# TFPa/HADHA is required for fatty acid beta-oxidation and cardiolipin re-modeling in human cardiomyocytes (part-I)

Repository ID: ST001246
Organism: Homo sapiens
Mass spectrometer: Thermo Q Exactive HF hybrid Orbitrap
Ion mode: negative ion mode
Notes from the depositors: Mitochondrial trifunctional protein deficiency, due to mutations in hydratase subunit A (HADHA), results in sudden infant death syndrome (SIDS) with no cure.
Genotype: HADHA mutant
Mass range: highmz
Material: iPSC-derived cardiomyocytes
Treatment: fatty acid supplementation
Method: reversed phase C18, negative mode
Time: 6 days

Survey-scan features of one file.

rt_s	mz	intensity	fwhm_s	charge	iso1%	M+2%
293	1679.1238	3.8e4	3	-	-	-
293	1526.0840	3.2e4	2	1	52	-
293	1588.0937	3.0e4	3	-	-	-
293	1743.1621	3.0e4	2	1	58	-
293	1756.1635	2.7e4	2	1	93	51
293	1754.1476	2.4e4	2	1	54	-
293	1997.4165	2.2e4	3	1	37	-
293	1566.1523	1.6e4	2	1	78	-
294	1971.9053	4.4e4	5	1	57	20
294	1617.0981	4.4e4	4	-	-	-
294	1972.4071	3.9e4	4	-	-	-
294	1742.1542	2.2e4	2	-	-	-
294	1707.1586	6.6e4	3	1	57	36
294	1693.1436	6.6e4	3	1	55	-
294	1630.1173	4.4e4	7	1	91	-
294	1984.9166	3.5e4	3	1	54	-
294	1985.4171	2.8e4	3	1	37	-
294	1908.3869	2.1e4	3	-	-	-
294	1516.1487	1.8e4	2	1	84	-
294	1607.1451	1.5e4	3	-	-	-
295	1946.3955	4.5e4	5	2	143	-
295	1583.1691	1.8e4	2	-	-	-
295	1701.1851	1.7e4	3	1	44	-
295	1282.0096	1.6e4	1	1	55	-
295	1430.0335	1.6e4	3	-	-	-
295	1913.4044	1.8e4	2	2	128	-
295	1700.1835	1.7e4	3	-	-	-
295	1959.9080	8.2e4	2	1	66	19
295	1959.4051	7.7e4	3	1	96	39
295	1895.8830	2.6e4	2	2	165	-
295	1573.8925	1.9e4	2	2	136	-
296	1533.1623	1.2e5	2	1	71	-
296	1642.1235	1.1e5	4	1	94	56
296	1933.8971	1.0e5	3	2	204	-
296	1552.1018	7.5e4	5	1	56	-
296	1947.4025	5.5e4	4	-	-	-
296	1652.1817	4.8e4	4	1	41	-
296	1920.8911	3.5e4	3	2	208	-
296	1431.0424	3.0e4	4	-	-	-
296	1429.0246	1.9e4	4	-	-	-
296	1638.1618	1.8e4	3	-	-	-
296	1973.4106	1.7e4	3	-	-	-
296	1732.1243	1.6e4	3	1	129	63
296	1555.6205	1.5e4	1	1	65	-
296	1947.9031	5.6e4	4	-	-	-
296	1519.1500	4.1e4	3	-	-	-
296	1575.3837	2.3e4	2	-	-	-
297	1889.9073	3.3e4	2	1	33	-
297	1629.1100	6.0e4	3	-	-	-
297	1948.4087	3.8e4	3	-	-	-
297	1889.4021	3.8e4	2	1	48	-
297	1637.1574	3.7e4	3	-	-	-
297	1778.7207	2.9e4	2	2	147	-
297	1530.6094	2.9e4	2	1	41	-
297	1432.0438	2.5e4	5	-	-	-
297	1545.8708	2.1e4	1	-	-	-
297	1546.3400	2.0e4	2	-	-	-
297	1455.0862	1.9e4	2	-	-	-
297	1279.9970	1.6e4	13	-	-	-
297	1285.0302	1.0e5	2	1	87	35
297	1478.0236	7.0e4	3	1	94	-
297	1922.9003	6.1e4	4	1	54	17
297	1299.7788	6.0e4	3	1	61	30
297	1923.3969	4.5e4	3	1	42	-
297	1399.9383	4.0e4	3	2	167	-
298	1466.1225	3.2e4	2	1	83	61
298	1589.0928	1.2e5	3	1	102	58
298	1362.9381	4.5e4	5	1	89	64
298	1396.0726	3.9e4	2	1	97	33
298	1247.7989	3.3e4	4	1	57	-
298	1274.8710	1.8e4	2	-	-	-
299	1561.0671	1.2e5	2	1	110	-
299	1500.2999	1.1e5	2	1	83	38
299	1603.1496	1.0e5	3	-	-	-
299	1499.8481	9.6e4	2	1	93	-
299	1474.0362	7.8e4	3	1	78	31
299	1615.1094	7.4e4	2	-	-	-
299	1532.0914	6.6e4	3	-	-	-
299	1482.0821	6.4e4	3	-	-	-
299	1640.1246	5.7e4	2	1	113	-
299	1450.0251	4.5e4	3	1	83	70
299	1500.3635	3.9e4	3	2	227	-
299	1682.1560	3.9e4	2	1	81	44
299	1948.9091	3.6e4	3	1	44	-
299	1668.1425	3.5e4	2	-	-	-
299	1397.9965	3.0e4	3	1	67	-
299	1464.0389	2.9e4	3	-	-	-
299	1792.7360	2.8e4	4	-	-	-
299	1458.0579	2.6e4	4	-	-	-
299	1677.1900	2.5e4	3	-	-	-
299	1679.1225	2.4e4	4	-	-	-
299	1487.0541	2.1e4	4	-	-	-
299	1671.0978	2.0e4	4	-	-	-
299	1448.0257	1.8e4	2	-	-	-
299	1320.8864	1.7e4	4	1	100	35
299	1413.4472	2.4e4	2	2	162	-
300	1603.1140	5.2e4	2	-	-	-
300	1961.4219	4.4e4	2	2	124	-
300	1708.1745	3.2e4	3	1	108	63
300	1553.1263	1.6e4	2	-	-	-
300	1520.0855	1.1e5	7	1	89	-
300	1565.0978	1.0e5	5	1	88	-
300	1694.1582	4.3e4	2	1	92	49
300	1673.1592	2.3e4	4	-	-	-
301	1562.1368	3.6e4	3	-	-	-
301	1617.1042	5.2e4	6	-	-	-
301	1486.0720	3.0e4	3	-	-	-
301	1466.0458	2.9e4	6	-	-	-
301	1630.0995	1.2e5	4	1	108	60
301	1559.1203	7.9e4	4	-	-	-
302	1454.0218	2.7e4	3	-	-	-
302	1298.0446	1.6e4	2	-	-	-
302	1273.0198	9.3e4	2	1	99	34
302	1284.0459	9.1e4	2	1	89	40
302	1253.8127	7.5e4	3	1	64	-
302	1484.0716	6.1e4	3	1	78	-
302	1567.1035	5.3e4	5	-	-	-
302	1439.0136	4.4e4	4	1	90	-
302	1455.0299	2.7e4	4	-	-	-
302	1600.0498	2.4e4	1	-	-	-
302	1592.1096	4.2e4	3	1	90	-
302	1297.0402	2.6e4	2	-	-	-
303	1502.0146	4.7e4	2	1	118	-
303	1602.0713	7.3e4	2	-	-	-
303	1534.0274	6.0e4	1	1	94	-
303	1654.1077	3.2e4	3	1	139	-
303	1601.0622	2.9e4	2	-	-	-
303	1560.0456	2.1e4	1	1	76	-
303	1446.0538	1.5e4	3	-	-	-
303	1441.0200	1.5e4	3	-	-	-
303	1462.0267	8.9e4	3	-	-	-
303	1464.0357	5.2e4	3	-	-	-
303	1494.0254	4.3e4	2	1	117	-
303	1619.1137	3.3e4	6	-	-	-
303	1430.0238	2.8e4	3	-	-	-
303	1255.0092	2.3e4	3	-	-	-
303	1628.0789	2.1e4	1	1	146	-
303	1526.0411	2.1e4	1	1	147	-
304	1614.0749	2.5e4	1	1	83	-
304	1463.0317	9.8e4	3	-	-	-
304	1472.0710	8.6e4	4	1	93	47
304	1511.0994	3.7e4	4	-	-	-
304	1431.0304	2.9e4	3	1	55	26
304	1493.0784	2.6e4	5	-	-	-
304	1256.0123	1.8e4	3	-	-	-
305	1679.1238	1.9e4	7	-	-	-
305	1460.0732	1.5e4	3	1	97	-
305	1569.1149	7.4e4	5	-	-	-
305	1694.1592	6.8e4	3	1	88	52
305	1585.1349	6.8e4	4	-	-	-
305	1676.1567	5.6e4	3	1	99	61
305	1657.1451	3.7e4	6	1	95	65
305	1492.0706	3.3e4	6	-	-	-
305	1668.1434	3.3e4	3	1	86	-
305	1682.1655	2.8e4	7	1	119	88
305	1663.1284	2.2e4	3	1	86	-
305	1640.1012	2.0e4	6	-	-	-
305	1305.8033	1.8e4	3	1	96	-
305	1672.1503	1.7e4	3	-	-	-
305	1939.4094	1.7e4	2	2	138	-
305	1439.0347	1.6e4	3	-	-	-
305	1666.1393	1.6e4	3	1	65	-
305	1488.0452	6.7e4	3	-	-	-
305	1571.1399	5.9e4	3	-	-	-
305	1708.1790	4.6e4	4	1	91	66
305	1690.1696	3.7e4	3	1	113	64
305	1680.1324	3.0e4	5	-	-	-
305	1520.0551	2.2e4	2	1	121	-
305	1249.0200	1.8e4	1	1	75	29
305	1281.0213	1.6e4	1	1	79	40
305	1954.4244	1.6e4	2	1	65	-
305	1639.1175	2.6e4	3	-	-	-
305	1934.4120	1.6e4	2	1	109	51
305	1551.6288	1.5e4	2	1	59	-
306	1560.6311	3.4e4	2	2	182	-
306	1582.6443	1.7e4	2	-	-	-
306	1965.4246	2.2e4	2	-	-	-
306	1570.6401	2.2e4	2	-	-	-
306	1960.9234	1.8e4	3	2	141	-
306	1521.0622	1.6e4	1	-	-	-
306	1603.1246	1.1e5	6	-	-	-
306	1589.1622	9.8e4	3	-	-	-
306	1616.1694	8.4e4	3	1	75	34
306	1486.0876	7.9e4	3	1	92	-
306	1489.0475	6.7e4	4	-	-	-
306	1518.0894	6.4e4	3	1	87	41
306	1322.0613	4.1e4	2	1	73	43
306	1456.0518	3.9e4	4	1	131	-
306	1644.1153	3.5e4	3	1	102	-
306	1965.9261	3.2e4	3	1	73	-
306	1569.6363	3.2e4	2	-	-	-
306	1296.0452	3.0e4	2	-	-	-
306	1573.6382	2.9e4	2	1	65	-
306	1966.4275	2.8e4	2	1	35	37
306	1353.9268	2.5e4	2	1	100	46
306	1711.1674	2.4e4	6	-	-	-
306	1956.9224	2.1e4	3	1	89	-
306	1328.0500	2.0e4	2	1	78	44
306	1663.1012	2.0e4	1	-	-	-
306	1460.1018	2.0e4	2	-	-	-
306	1956.4192	1.8e4	2	1	94	59
306	1354.0666	1.8e4	2	1	107	38
306	1978.4234	1.7e4	2	1	60	-
306	1700.1910	1.6e4	2	-	-	-
306	1502.1536	1.5e4	1	1	84	-
306	1673.1631	5.1e4	4	1	112	76
306	1894.2898	2.0e4	3	-	-	-
306	1415.0112	1.8e4	3	1	97	-
307	1387.0618	2.6e4	3	1	87	53
307	1239.8400	1.6e4	3	1	70	-
307	1671.1073	1.5e4	3	1	68	-
307	1630.1448	8.6e4	6	-	-	-
307	1562.0763	7.5e4	5	1	87	-
307	1278.8132	6.6e4	3	-	-	-
307	1505.0371	4.9e4	3	-	-	-
307	1592.0835	4.1e4	2	-	-	-
307	1589.0998	3.5e4	1	-	-	-
307	1567.1270	3.5e4	3	-	-	-
307	1458.0696	3.5e4	4	-	-	-
307	1681.1602	3.2e4	6	-	-	-
307	1552.0451	3.0e4	3	1	148	-
307	1569.1114	2.8e4	2	-	-	-
307	1459.0972	2.5e4	3	-	-	-
307	1895.2948	2.4e4	3	1	71	26
307	1297.0481	2.3e4	2	-	-	-
307	1618.0821	2.0e4	1	-	-	-
307	1716.1892	2.0e4	3	1	90	-
307	1585.0542	1.6e4	2	-	-	-
307	1686.0994	1.5e4	2	-	-	-
307	1792.2316	2.0e4	3	1	114	74
308	1277.8102	7.7e4	4	-	-	-
308	1504.0317	4.5e4	2	-	-	-
308	1703.1670	3.2e4	4	-	-	-
308	1593.0859	3.1e4	2	-	-	-
308	1536.0342	2.1e4	2	-	-	-
308	1631.1393	6.6e4	5	1	97	-
308	1642.1909	5.4e4	3	-	-	-
308	1644.1827	3.0e4	3	-	-	-
308	1645.1514	1.8e4	2	-	-	-
308	1615.1147	3.1e4	2	-	-	-
309	1552.1283	8.7e4	3	1	30	-
309	1643.1921	6.0e4	3	-	-	-
309	1614.1494	4.5e4	1	-	-	-
309	1633.1373	4.0e4	4	-	-	-
309	1702.1690	3.4e4	4	-	-	-
309	1645.1117	1.9e4	2	-	-	-
309	1545.1173	2.2e4	8	-	-	-
309	1712.1531	1.5e4	7	1	70	76
309	1528.0336	1.5e4	2	1	132	-
309	1592.0665	1.7e4	1	-	-	-
309	1591.1171	2.1e4	2	-	-	-
310	1638.1828	1.2e5	4	1	78	49
310	1624.1587	1.1e5	7	1	82	-
310	1660.1946	9.4e4	3	1	107	68
310	1646.1747	7.0e4	3	1	103	88
310	1678.2035	6.4e4	3	1	95	57
310	1555.0737	6.1e4	3	-	-	-
310	1658.1275	1.8e4	1	1	63	-
310	1614.1703	5.9e4	1	-	-	-
310	1720.1804	3.2e4	4	1	94	61
310	1728.1801	2.2e4	3	1	101	68
310	1671.1292	1.9e4	3	-	-	-
310	1719.1896	1.8e4	3	-	-	-
310	1734.1950	1.7e4	2	1	106	98
310	1696.1470	2.1e4	3	1	85	52
310	1686.1828	1.7e4	1	-	-	-
310	1618.1898	6.4e4	2	1	105	-
310	1704.1801	3.2e4	5	-	-	-
310	1592.1581	2.4e4	3	-	-	-
310	1693.1895	1.9e4	2	-	-	-
310	1617.0762	1.9e4	3	-	-	-
310	1684.1735	1.5e4	1	-	-	-
311	1597.1662	1.2e5	2	-	-	-
311	1584.1503	1.1e5	5	-	-	-
311	1570.1522	7.1e4	2	1	86	-
311	1568.1699	6.0e4	2	1	100	-
311	1628.1282	4.3e4	2	-	-	-
311	1705.1784	3.3e4	3	1	91	86
311	1680.1896	2.7e4	1	-	-	-
311	1681.1470	2.5e4	1	1	87	-
311	1593.1714	2.4e4	2	-	-	-
311	1255.7899	2.4e4	3	1	86	-
311	1658.1536	2.3e4	1	-	-	-
311	1692.1856	2.3e4	2	-	-	-
311	1718.1882	2.2e4	5	-	-	-
311	1670.1238	2.0e4	3	-	-	-
311	1594.1843	1.1e5	2	1	95	-
311	1531.1130	6.7e4	2	-	-	-
311	1483.0899	4.7e4	2	-	-	-
311	1651.1831	3.5e4	2	-	-	-
311	1297.8360	3.5e4	3	1	77	35
311	1725.1946	2.6e4	3	1	119	-
311	1699.1815	2.2e4	2	1	137	99
311	1555.1561	2.1e4	2	-	-	-
311	1642.0918	1.7e4	1	1	53	-
311	1615.1096	5.7e4	3	1	67	39
311	1683.1867	4.9e4	2	1	105	56
311	1633.1631	2.7e4	2	-	-	-
311	1577.0967	2.0e4	2	-	-	-
311	1658.1734	2.0e4	2	-	-	-
312	1276.0189	1.1e5	2	1	79	40
312	1509.1064	9.6e4	5	-	-	-
312	1541.1184	8.6e4	4	-	-	-
312	1562.0752	7.8e4	2	1	86	-
312	1535.0398	7.0e4	1	1	87	-
312	1588.0886	5.9e4	2	1	82	-
312	1560.0548	3.9e4	1	1	82	-
312	1510.0231	3.8e4	2	1	99	-
312	1661.0922	3.5e4	2	1	97	54
312	1586.0655	2.9e4	2	1	129	-
312	1601.0990	2.4e4	2	-	-	-
312	1467.1034	8.7e4	8	-	-	-
312	1440.0869	6.1e4	3	-	-	-
312	1480.0742	5.4e4	2	1	97	-
312	1438.0276	4.3e4	3	1	111	-
312	1486.0249	3.6e4	2	1	92	-
312	1550.0104	3.5e4	2	1	105	64
312	1621.1987	3.2e4	2	-	-	-
312	1607.1650	2.7e4	1	-	-	-
312	1479.9768	1.8e4	6	1	35	-
313	1599.1096	3.5e4	1	-	-	-
313	1396.0140	1.1e5	2	1	129	82
313	1441.0885	8.5e4	5	1	71	-
313	1221.8269	5.5e4	4	1	89	47
313	1543.9985	4.6e4	3	1	102	49
313	1337.9188	2.9e4	4	1	35	-
313	1426.0301	1.8e4	2	-	-	-
313	1234.7963	1.8e4	3	-	-	-
313	1544.1722	1.7e4	1	-	-	-
313	1436.0976	1.7e4	2	-	-	-
313	1250.7902	1.6e4	2	-	-	-
313	1985.3302	1.2e5	3	1	113	76
313	1446.2464	9.3e4	3	1	91	46
313	1445.8189	7.6e4	2	1	92	42
313	1614.1761	4.9e4	2	-	-	-
313	1445.0279	4.8e4	2	-	-	-
313	1246.8565	4.4e4	4	-	-	-
313	1343.8151	3.3e4	3	1	76	20
313	1627.9542	3.1e4	1	-	-	-
313	1558.2068	2.7e4	2	-	-	-
313	1447.3109	2.6e4	1	2	119	-
313	1648.2018	2.6e4	1	1	61	-
313	1251.7938	2.4e4	2	1	52	-
313	1716.6862	2.3e4	2	2	141	-
313	1716.1851	2.2e4	2	1	145	-
313	1360.9381	1.8e4	3	-	-	-
313	1520.1170	5.0e4	1	-	-	-
313	1646.1936	3.2e4	2	-	-	-
313	1444.9985	2.3e4	3	-	-	-
313	1431.0216	1.7e4	3	-	-	-
314	1720.2304	5.1e4	2	1	53	-
314	1446.8653	4.2e4	2	3	158	-
314	1446.7623	2.2e4	2	-	-	-
314	1731.2147	1.6e4	1	-	-	-
314	1335.9122	5.4e4	4	1	99	-
314	1720.7217	4.6e4	3	-	-	-
314	1557.1972	3.1e4	3	-	-	-
314	1959.3163	2.6e4	3	1	148	83
314	1458.1259	4.0e4	3	-	-	-
314	1719.2225	3.1e4	2	2	158	-
314	1293.8662	2.5e4	4	-	-	-
314	1503.1507	1.8e4	2	-	-	-
314	1723.2603	2.9e4	2	2	114	-
314	1966.3913	2.0e4	2	-	-	-
315	1570.1875	3.2e4	3	-	-	-
315	1626.9409	1.9e4	4	-	-	-
315	1487.0591	2.5e4	2	-	-	-
315	1730.7127	2.3e4	2	-	-	-
315	1245.0241	1.3e5	2	1	76	31
315	1600.2114	1.1e5	3	1	47	36
315	1583.2201	1.0e5	3	1	86	65
315	1472.2673	7.1e4	2	1	82	-
315	1248.8516	7.0e4	4	1	60	-
315	1992.4122	5.6e4	3	1	133	87
315	1588.0912	4.4e4	2	1	72	-
315	1292.0517	3.3e4	1	1	52	-
315	1736.7720	3.1e4	2	-	-	-
315	1637.1965	3.0e4	2	-	-	-
315	1294.8690	2.9e4	4	-	-	-
315	1732.2291	2.5e4	1	2	140	-
315	1496.1388	2.5e4	2	-	-	-
315	1216.7845	2.5e4	2	-	-	-
315	1634.1651	2.4e4	4	-	-	-
315	1460.0513	2.1e4	2	-	-	-
316	1745.7351	2.9e4	2	1	66	-
316	1318.0636	2.3e4	3	-	-	-
316	1547.1061	3.5e4	3	-	-	-
316	1635.1752	2.3e4	2	-	-	-
316	1746.2376	2.1e4	3	1	68	-
317	1271.0410	1.2e5	4	1	97	46
317	1652.1790	1.1e5	2	1	63	33
317	1497.1418	1.0e5	2	-	-	-
317	1599.2109	1.0e5	3	-	-	-
317	1422.0301	9.4e4	5	1	140	101
317	1497.8381	8.4e4	3	1	102	-
317	1638.1838	7.8e4	3	1	77	48
317	1361.9292	6.7e4	5	-	-	-
317	1550.1133	6.5e4	2	-	-	-
317	1568.1278	4.1e4	3	1	90	57
317	1582.1208	3.5e4	4	1	115	-
